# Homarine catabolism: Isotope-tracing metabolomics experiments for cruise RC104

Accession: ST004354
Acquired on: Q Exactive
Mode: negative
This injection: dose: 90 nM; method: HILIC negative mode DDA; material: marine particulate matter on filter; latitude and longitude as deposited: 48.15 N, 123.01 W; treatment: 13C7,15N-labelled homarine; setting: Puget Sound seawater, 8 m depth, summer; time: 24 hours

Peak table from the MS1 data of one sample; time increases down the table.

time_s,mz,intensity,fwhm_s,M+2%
284,212.124,1.4e4,6,-
287,311.169,2.7e4,101,-
287,248.973,2.0e4,129,-
287,168.059,1.5e4,42,-
288,213.011,2.0e4,54,-
289,207.087,1.9e4,19,-
291,115.039,7.3e4,42,-
291,159.067,2.7e4,26,-
292,139.006,3.2e4,23,-
292,61.017,2.9e4,8,-
292,96.984,2.9e4,63,-
292,132.867,1.4e4,13,-
294,329.085,3.1e4,33,-
294,188.035,1.4e4,21,-
294,125.899,1.4e4,29,-
295,131.035,7.0e4,6,-
295,130.040,6.8e4,12,-
295,124.050,6.6e4,13,-
295,134.035,6.4e4,16,-
295,133.051,6.0e4,8,-
295,148.051,6.0e4,26,-
295,122.035,5.8e4,9,-
295,157.051,5.4e4,9,-
295,107.024,5.2e4,11,-
295,152.038,5.1e4,24,-
295,95.024,4.6e4,13,-
295,65.997,4.2e4,8,-
295,162.066,3.3e4,24,-
295,76.987,2.9e4,22,-
295,108.019,2.7e4,11,-
295,175.062,2.6e4,17,-
295,96.008,2.5e4,6,-
295,161.082,2.2e4,12,-
295,149.046,2.1e4,19,-
295,173.082,2.0e4,17,-
295,177.077,2.0e4,18,-
295,90.008,1.9e4,12,-
295,132.019,1.9e4,12,-
295,198.078,1.7e4,21,-
295,133.040,1.7e4,15,-
295,110.043,1.7e4,76,-
295,162.078,1.7e4,29,-
295,74.023,1.7e4,32,-
295,94.029,1.6e4,51,-
295,135.055,1.6e4,21,-
295,119.024,1.5e4,26,-
295,127.050,1.4e4,12,-
296,123.055,6.3e4,34,-
296,251.104,2.0e4,65,-
296,121.040,2.0e4,30,-
297,147.067,3.5e4,17,-
297,61.017,2.6e4,11,-
297,144.056,2.3e4,14,-
297,189.077,2.2e4,9,-
297,136.040,1.9e4,19,-
297,156.056,1.7e4,25,-
299,171.067,4.0e4,16,-
300,141.000,7.1e4,21,-
301,212.132,4.1e4,23,-
301,61.036,3.6e4,45,-
301,288.071,1.7e4,34,-
303,222.914,1.5e4,46,-
304,288.157,1.8e4,21,-
304,184.007,1.5e4,11,-
305,217.119,7.7e4,63,-
305,111.055,5.2e4,6,-
305,65.013,4.6e4,5,-
305,107.024,4.5e4,10,-
305,211.279,4.0e4,13,-
305,139.050,1.9e4,38,-
305,266.090,1.8e4,21,-
307,121.051,4.4e4,8,-
307,163.062,2.6e4,8,-
308,197.042,5.9e4,43,-
308,136.053,2.9e4,21,-
308,198.078,1.5e4,10,-
309,136.040,3.5e4,16,-
311,138.047,2.3e4,19,-
312,93.000,1.2e5,24,-
312,61.001,1.1e5,8,-
312,103.998,6.5e4,225,-
313,137.044,3.4e4,30,-
313,281.248,1.8e4,35,-
313,211.067,1.5e4,38,-
315,137.050,3.7e4,29,-
315,61.016,2.7e4,7,-
315,74.990,1.4e4,17,-
316,92.024,1.0e5,16,-
316,61.115,8.8e4,8,-
316,136.047,7.6e4,29,-
316,99.019,5.4e4,30,-
316,68.013,5.1e4,17,-
316,159.067,3.6e4,11,-
316,94.029,1.9e4,20,-
316,61.002,1.7e4,124,-
321,211.279,4.6e4,71,-
321,212.874,4.1e4,12,-
322,61.115,6.6e4,5,-
324,212.018,3.5e4,21,-
325,207.944,2.4e4,31,-
325,211.882,1.7e4,16,-
326,207.066,8.4e4,51,-
329,119.060,1.8e4,28,-
331,167.952,2.0e4,20,-
331,186.958,1.8e4,27,-
331,244.130,1.7e4,9,-
332,101.980,4.2e4,54,-
332,125.060,2.5e4,19,-
332,124.983,1.9e4,27,-
333,129.018,3.8e4,46,-
333,316.921,1.8e4,16,-
333,251.032,1.6e4,11,-
333,198.078,1.5e4,8,-
335,241.899,7.0e4,23,-
335,258.146,3.1e4,89,-
335,161.913,2.2e4,18,-
335,252.930,2.2e4,20,-
335,215.837,2.0e4,11,-
335,236.125,1.4e4,109,-
336,63.991,7.2e4,37,-
336,245.895,4.8e4,16,-
336,118.040,4.4e4,9,-
336,235.953,2.3e4,38,-
336,211.067,1.5e4,18,-
337,243.899,1.1e5,20,-
337,212.017,4.0e4,26,-
337,231.943,3.3e4,20,-
337,133.051,3.0e4,12,-
339,62.984,3.3e4,41,-
339,61.017,3.1e4,16,-
339,248.893,2.5e4,26,-
340,141.000,7.6e4,29,-
340,145.051,7.4e4,12,-
340,273.076,2.3e4,40,-
340,212.124,1.8e4,38,-
340,212.027,1.4e4,14,-
341,61.115,8.6e4,8,-
341,173.082,1.7e4,16,-
343,186.905,1.9e4,24,-
343,221.092,1.4e4,28,-
344,73.028,9.4e4,41,-
344,146.071,2.0e4,22,-
344,206.046,1.4e4,15,-
345,212.874,4.3e4,34,-
347,212.131,4.0e4,38,-
348,61.017,2.4e4,22,-
348,61.026,2.1e4,36,-
348,163.075,2.0e4,27,-
348,141.029,1.8e4,49,-
348,211.787,1.4e4,18,-
349,131.035,3.2e4,30,-
349,115.006,1.7e4,23,-
351,92.024,9.4e4,7,-
351,136.051,5.8e4,7,-
351,111.055,5.3e4,10,-
351,157.122,5.0e4,315,-
351,110.035,4.7e4,20,-
351,133.051,4.4e4,6,-
351,150.066,3.8e4,12,-
351,68.013,3.7e4,14,-
351,138.066,3.2e4,12,-
351,186.078,3.1e4,14,-
351,147.066,3.0e4,8,-
352,65.013,7.1e4,8,-
352,122.035,4.3e4,10,-
352,163.062,3.5e4,11,-
352,76.987,2.9e4,11,-
352,108.019,2.8e4,12,-
352,177.077,2.2e4,8,-
352,144.056,1.7e4,20,-
352,113.034,1.6e4,74,-
352,127.050,1.5e4,25,-
352,94.029,1.5e4,14,-
354,152.038,3.8e4,27,-
354,172.006,2.6e4,7,-
355,61.998,2.9e4,25,-
355,61.003,1.7e4,22,-
356,61.115,7.9e4,21,-
356,212.133,3.2e4,11,-
360,211.280,3.8e4,12,-
362,104.927,3.3e4,68,-
362,171.102,1.4e4,83,-
363,105.045,1.0e5,6,-
363,120.056,1.0e5,6,-
363,118.040,9.2e4,6,-
363,92.024,9.2e4,6,-
363,130.040,8.6e4,6,-
363,148.051,8.5e4,6,-
363,133.051,7.9e4,4,-
363,131.035,7.4e4,6,-
363,121.051,7.1e4,6,-
363,134.035,6.8e4,6,-
363,171.067,6.8e4,7,-
363,150.066,6.6e4,6,-
363,157.051,6.3e4,9,-
363,147.067,6.3e4,8,-
363,136.051,6.0e4,6,-
363,110.035,5.4e4,6,-
363,96.055,5.4e4,7,-
363,163.062,4.6e4,7,-
363,124.051,4.6e4,7,-
363,144.056,4.3e4,7,-
363,146.071,4.2e4,7,-
363,162.066,3.9e4,6,-
363,175.062,3.4e4,9,-
363,108.055,2.1e4,7,-
363,251.032,1.6e4,25,-
365,65.997,2.6e4,57,-
365,149.060,1.6e4,69,-
366,61.998,2.9e4,36,-
369,92.049,4.3e4,76,-
369,99.066,2.1e4,32,-
369,160.948,2.0e4,20,-
370,172.007,6.3e4,30,-
370,212.018,4.4e4,23,-
370,328.040,1.5e4,33,-
370,142.059,1.4e4,18,-
371,143.063,3.9e4,25,-
373,143.057,8.8e4,25,-
373,96.976,5.3e4,11,-
373,142.053,1.7e4,31,-
374,309.068,2.3e4,37,-
374,110.024,1.8e4,35,-
374,103.039,1.7e4,45,-
375,145.051,8.8e4,6,-
375,120.056,7.2e4,7,-
375,121.051,5.5e4,7,-
375,136.051,4.9e4,8,-
375,133.051,4.2e4,6,-
375,112.022,3.8e4,32,-
375,146.035,1.7e4,14,-
377,61.020,1.4e4,12,-
378,61.115,7.9e4,10,-
378,265.044,3.5e4,32,-
378,115.026,2.3e4,25,-
378,244.059,2.1e4,34,-
381,251.078,5.5e4,32,-
381,131.035,4.1e4,13,-
381,307.055,2.3e4,34,-
381,177.077,1.8e4,18,-
381,61.013,1.6e4,12,-
383,112.016,5.1e4,28,-
384,96.976,5.9e4,8,-
384,114.029,2.9e4,21,-
385,145.051,7.6e4,11,-
385,118.040,4.4e4,16,-
385,61.036,2.8e4,8,-
385,162.066,2.0e4,18,-
385,123.019,1.6e4,34,-
385,172.062,1.6e4,11,-
386,305.037,1.7e4,28,-
388,141.000,7.9e4,26,-
388,212.131,4.3e4,43,-
389,212.123,1.9e4,73,-
389,246.072,1.8e4,27,-
389,281.248,1.5e4,37,-
389,61.037,1.4e4,10,-
389,173.092,1.4e4,12,-
390,143.107,4.5e4,167,-
390,212.026,2.0e4,45,-
390,297.153,1.4e4,15,-
390,61.004,1.4e4,32,-
392,65.013,5.8e4,5,-
392,244.130,3.2e4,66,-
393,141.000,7.1e4,20,-
393,184.007,1.5e4,68,-
393,94.992,1.4e4,19,-
394,61.115,7.5e4,10,-
394,61.002,2.6e4,43,-
396,211.279,4.3e4,16,-
397,115.075,8.9e4,227,-
397,212.133,3.2e4,8,-
399,61.036,4.6e4,23,-
399,115.006,1.4e4,13,-
400,61.115,1.0e5,13,-
400,145.051,6.3e4,7,-
400,68.013,4.4e4,8,-
400,111.055,4.1e4,20,-
400,133.051,3.3e4,5,-
400,114.018,3.3e4,8,-
401,61.016,3.3e4,9,-
401,108.019,2.3e4,35,-
401,125.899,1.5e4,51,-
401,110.043,1.4e4,20,-
402,125.898,1.4e4,28,-
402,95.984,1.4e4,24,-
405,145.051,9.0e4,7,-
405,150.066,4.4e4,6,-
405,159.067,2.9e4,15,-
405,177.077,2.2e4,12,-
405,182.931,1.4e4,29,-
406,165.074,4.5e4,26,-
406,147.044,1.8e4,24,-
408,179.958,2.6e4,21,-
408,134.972,2.2e4,16,-
408,328.045,2.0e4,39,-
408,236.124,1.4e4,16,-
409,61.001,1.0e5,7,-
409,212.133,3.2e4,12,-
409,61.018,2.7e4,19,-
409,79.956,2.0e4,17,-
409,172.121,2.0e4,27,-
412,212.017,3.8e4,37,-
412,165.068,1.9e4,19,-
413,121.040,1.7e4,11,-
414,99.925,2.7e4,107,-
416,197.005,3.4e4,24,-
416,203.103,3.2e4,37,-
416,94.029,1.4e4,14,-
417,61.001,7.3e4,4,-
417,172.957,3.4e4,23,-
417,159.067,1.7e4,16,-
417,207.944,1.6e4,39,-
418,136.034,3.9e4,25,-
418,171.067,3.2e4,9,-
418,238.128,2.4e4,16,-
418,93.008,1.7e4,8,-
421,157.012,9.9e4,15,-
421,136.027,2.6e4,20,-
422,220.008,2.2e4,16,-
422,160.032,2.0e4,21,-
424,157.014,7.7e4,35,-
424,129.018,3.7e4,23,-
424,121.028,2.2e4,8,-
425,61.017,2.6e4,21,-
425,125.899,1.8e4,79,-
425,137.031,1.7e4,24,-
428,145.051,7.5e4,8,-
428,95.024,3.6e4,13,-
428,118.941,1.6e4,24,-
429,61.115,8.8e4,13,-
429,96.976,5.8e4,54,-
429,226.083,3.9e4,17,-
429,140.985,3.4e4,14,-
429,61.036,3.2e4,16,-
429,61.002,1.7e4,21,-
429,194.905,1.5e4,58,-
430,110.035,7.0e4,18,-
430,131.035,3.7e4,11,-
430,138.066,3.1e4,14,-
430,65.997,2.7e4,28,-
430,132.019,1.7e4,45,-
432,111.055,3.9e4,29,-
433,61.021,1.4e4,36,-
434,121.028,2.2e4,11,-
436,235.953,2.1e4,72,-
436,111.008,1.5e4,24,-
437,157.015,8.4e4,20,-
437,130.040,6.5e4,7,-
437,144.056,3.4e4,15,-
437,146.071,2.8e4,11,-
437,198.078,2.3e4,26,-
437,156.056,1.7e4,13,-
437,140.965,1.6e4,37,-
437,173.046,1.4e4,13,-
437,138.940,1.4e4,61,-
438,120.056,1.1e5,16,-
438,162.959,7.2e4,72,-
438,171.067,6.7e4,15,-
438,150.066,6.4e4,26,-
438,199.037,6.1e4,12,-
438,159.067,5.6e4,5,-
438,162.066,3.8e4,16,-
438,121.040,3.4e4,13,-
438,175.062,3.2e4,27,-
438,173.082,3.0e4,15,-
438,146.035,2.1e4,13,-
438,110.043,2.1e4,13,-
438,187.062,1.6e4,16,-
439,61.000,1.1e5,7,-
439,152.001,6.3e4,24,-
439,139.917,1.8e4,43,-
439,211.067,1.4e4,22,-
441,305.112,2.1e4,21,-
442,143.915,2.9e4,51,-
442,212.026,1.8e4,84,-
442,136.862,1.4e4,16,-
444,148.051,1.0e5,8,-
444,133.051,8.4e4,4,-
444,122.035,8.1e4,8,-
444,61.115,7.9e4,9,-
444,163.062,7.5e4,18,-
444,199.037,7.2e4,12,-
444,96.959,6.3e4,105,-
444,147.067,5.9e4,15,-
444,98.948,5.4e4,47,-
444,111.019,5.2e4,5,-
444,96.055,5.0e4,16,-
444,108.019,4.2e4,9,-
444,211.279,4.0e4,6,-
444,161.045,2.9e4,6,-
444,152.046,2.6e4,9,-
444,135.067,2.6e4,10,-
444,137.035,2.6e4,13,-
444,119.024,2.3e4,12,-
444,76.987,2.1e4,17,-
444,165.077,1.9e4,17,-
444,161.082,1.8e4,17,-
444,84.019,1.7e4,16,-
444,127.050,1.7e4,22,-
